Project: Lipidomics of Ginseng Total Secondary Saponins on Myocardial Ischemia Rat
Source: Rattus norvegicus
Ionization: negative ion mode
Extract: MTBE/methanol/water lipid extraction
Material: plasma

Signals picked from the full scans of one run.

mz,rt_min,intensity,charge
431.317,0.20,1.1e3,-
736.480,1.22,1.5e3,-
516.268,2.80,3.3e3,-
945.492,2.89,8.2e3,-
630.803,2.93,8.3e3,-
740.493,3.26,4.9e3,-
789.380,3.39,5.8e3,-
949.673,3.46,1.1e4,1
1025.535,3.59,3.7e3,-
902.465,3.66,7.2e3,1
514.285,3.71,3.4e3,-
512.270,3.73,3.1e3,-
853.579,3.82,2.0e3,-
740.493,3.84,2.6e3,-
713.473,4.10,1.6e3,-
498.290,4.21,3.2e3,-
508.292,4.22,5.0e3,-
514.285,4.26,4.3e3,-
713.474,4.84,1.9e3,-
950.676,4.84,1.0e3,-
826.560,4.88,1.4e3,-
464.302,4.90,7.4e3,-
532.289,4.93,1.9e3,-
464.302,4.95,1.0e4,1
453.287,5.04,1.2e4,1
498.290,5.23,6.8e3,-
713.474,5.23,1.7e3,-
950.677,5.41,1.5e3,-
556.326,5.43,6.6e3,-
837.569,5.45,9.3e2,-
543.256,5.65,2.8e3,-
475.268,5.66,1.0e4,-
443.258,5.66,5.0e3,-
713.474,5.66,3.7e3,-
470.277,5.66,3.3e3,-
826.559,5.66,2.5e3,-
453.281,5.70,2.6e3,-
780.246,5.74,1.2e3,-
437.291,5.75,6.5e3,-
517.318,5.81,2.6e3,-
